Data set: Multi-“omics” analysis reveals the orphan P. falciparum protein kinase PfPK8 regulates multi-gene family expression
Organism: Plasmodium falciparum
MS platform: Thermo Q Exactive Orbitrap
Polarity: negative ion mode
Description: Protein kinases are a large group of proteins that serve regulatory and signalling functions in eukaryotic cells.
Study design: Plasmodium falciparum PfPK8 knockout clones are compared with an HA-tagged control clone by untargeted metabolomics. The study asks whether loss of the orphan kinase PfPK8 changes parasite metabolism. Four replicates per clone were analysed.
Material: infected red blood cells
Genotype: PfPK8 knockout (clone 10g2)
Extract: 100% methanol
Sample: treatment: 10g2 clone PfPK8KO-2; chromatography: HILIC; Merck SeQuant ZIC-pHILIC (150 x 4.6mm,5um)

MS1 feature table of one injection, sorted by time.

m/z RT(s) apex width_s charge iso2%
835.531 422 4.6e5 68 - -
859.534 422 1.3e5 65 - -
404.761 422 6.9e4 25 1 -
784.514 425 2.1e5 63 - -
837.543 426 1.4e5 55 - -
833.517 426 6.9e4 58 - -
758.498 426 6.0e4 58 - -
860.538 426 5.9e4 25 - -
112.977 429 2.2e5 4 - -
108.996 429 6.1e4 11 - -
255.243 429 5.3e4 10 - -
87.618 434 1.0e5 78 - -
131.091 434 9.1e4 143 - -
674.484 434 8.4e4 73 - -
379.753 434 7.2e4 61 - -
690.507 435 1.8e5 86 - -
785.517 435 1.3e5 55 - -
813.547 435 6.8e4 50 - -
809.515 435 6.2e4 45 - -
105.936 435 5.0e4 37 - -
393.769 436 4.1e5 75 - -
255.255 436 5.9e4 22 - -
227.177 437 7.0e4 14 - -
782.497 437 5.3e4 27 - -
217.119 438 5.3e4 43 - -
87.730 438 4.8e4 18 - -
760.513 439 3.6e5 59 1 -
93.001 439 5.6e4 26 - -
112.993 440 1.8e5 4 - -
647.466 440 5.0e4 45 1 -
112.975 440 1.4e5 6 - -
691.511 440 7.8e4 68 - -
435.227 442 5.2e4 36 - -
115.940 445 4.8e4 4 - -
248.080 446 1.2e5 18 - -
112.977 447 2.6e5 8 - -
108.996 447 7.0e4 16 - -
889.702 447 5.0e4 12 - -
701.511 448 1.5e5 53 - -
103.999 448 5.0e4 84 - -
